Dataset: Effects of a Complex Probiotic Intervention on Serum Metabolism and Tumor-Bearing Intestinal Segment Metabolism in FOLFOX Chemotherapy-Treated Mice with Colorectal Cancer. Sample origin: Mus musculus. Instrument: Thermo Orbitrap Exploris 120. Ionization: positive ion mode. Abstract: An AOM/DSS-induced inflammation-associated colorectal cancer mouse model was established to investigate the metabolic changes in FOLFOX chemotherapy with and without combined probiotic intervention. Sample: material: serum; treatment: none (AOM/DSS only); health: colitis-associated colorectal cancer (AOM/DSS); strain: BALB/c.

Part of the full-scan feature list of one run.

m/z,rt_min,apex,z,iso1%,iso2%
74.097,0.10,1.5e7,-,-,-
74.097,0.13,1.6e7,-,-,-
429.373,0.20,5.5e6,-,-,-
255.065,0.22,1.1e7,-,-,-
271.060,0.22,3.6e6,-,-,-
243.102,0.24,3.6e6,-,-,-
134.060,0.25,1.8e7,-,-,-
536.166,0.26,7.4e7,1,49,34
702.214,0.26,5.4e7,1,64,51
776.233,0.26,4.9e7,1,72,58
628.195,0.26,4.7e7,1,57,42
610.184,0.26,4.5e7,1,59,38
850.251,0.26,3.6e7,1,78,69
924.270,0.26,2.5e7,1,91,78
554.176,0.26,2.4e7,1,51,32
684.203,0.26,2.1e7,1,64,37
663.454,0.26,2.0e7,1,49,-
74.096,0.26,1.8e7,-,-,-
998.290,0.26,1.8e7,1,95,81
680.481,0.26,1.7e7,1,48,-
371.101,0.26,1.7e7,1,29,-
445.368,0.26,1.4e7,1,28,-
736.543,0.26,1.2e7,-,-,-
1072.309,0.26,9.8e6,1,105,103
758.222,0.26,8.3e6,1,68,-
708.512,0.26,6.9e6,-,-,-
1147.328,0.26,5.9e6,1,106,-
548.301,0.26,5.5e6,-,-,-
944.771,0.26,5.5e6,1,68,-
576.466,0.26,5.5e6,-,-,-
1146.328,0.26,4.8e6,-,-,-
576.332,0.26,4.6e6,-,-,-
638.337,0.26,4.0e6,-,-,-
590.482,0.26,3.8e6,-,-,-
835.220,0.26,3.6e6,-,-,-
968.771,0.26,3.6e6,1,72,-
970.784,0.26,3.5e6,1,61,-
338.342,0.27,5.2e8,-,-,-
369.352,0.27,5.4e7,1,30,4
429.373,0.27,4.7e7,-,-,-
430.379,0.27,3.1e7,1,28,-
446.399,0.27,1.5e7,1,30,-
658.541,0.27,1.3e7,1,44,-
636.557,0.27,1.3e7,-,-,-
660.556,0.27,1.1e7,1,41,-
922.785,0.27,1.1e7,1,49,-
920.770,0.27,1.1e7,1,64,-
684.556,0.27,8.3e6,-,-,-
634.541,0.27,8.2e6,1,49,-
896.770,0.27,8.2e6,1,60,-
946.785,0.27,7.6e6,1,66,-
531.274,0.27,7.4e6,-,-,-
898.785,0.27,7.4e6,1,62,-
682.541,0.27,7.3e6,1,52,-
872.770,0.27,6.0e6,1,51,-
604.461,0.27,5.8e6,1,35,-
690.620,0.27,4.2e6,-,-,-
874.785,0.27,4.2e6,1,53,19
894.755,0.27,3.3e6,1,47,-
282.279,0.28,4.6e7,-,-,-
280.264,0.28,1.8e7,-,-,-
228.196,0.28,4.7e6,-,-,-
226.180,0.28,4.0e6,-,-,-
415.212,0.29,5.0e8,1,27,-
460.270,0.29,1.2e8,-,-,-
294.243,0.29,7.0e6,-,-,-
309.227,0.30,3.2e6,-,-,-
734.569,0.31,5.3e7,1,45,13
746.606,0.31,1.0e7,1,36,-
748.528,0.31,5.0e6,1,42,-
776.559,0.31,4.7e6,1,58,-
802.627,0.31,3.9e6,-,-,-
724.526,0.31,3.6e6,-,-,-
778.574,0.31,3.4e6,-,-,-
822.597,0.31,3.3e6,-,-,-
752.559,0.32,4.9e6,1,45,-
828.551,0.32,4.7e6,-,-,-
780.552,0.33,3.0e7,-,-,-
811.668,0.33,1.1e7,1,51,-
807.637,0.33,8.2e6,1,48,-
805.623,0.33,5.9e6,-,-,-
809.649,0.33,3.4e6,-,-,-
703.575,0.35,2.2e7,1,43,17
813.684,0.35,1.9e7,1,50,17
824.557,0.36,1.0e7,1,47,28
798.539,0.36,8.0e6,1,47,18
237.170,0.37,4.4e6,1,15,-
184.060,0.38,5.3e6,-,-,-
169.076,0.39,7.5e7,1,12,-
171.092,0.39,3.1e7,1,12,-
203.081,0.39,1.9e7,1,12,-
130.065,0.39,6.5e6,1,10,-
281.196,0.39,5.5e6,1,15,-
191.081,0.39,4.9e6,1,9,-
319.227,0.40,4.0e7,1,23,-
175.087,0.40,2.7e7,1,11,-
301.216,0.40,1.9e7,1,21,-
341.209,0.40,1.5e7,-,-,-
223.154,0.40,1.3e7,1,11,-
357.183,0.40,8.7e6,-,-,-
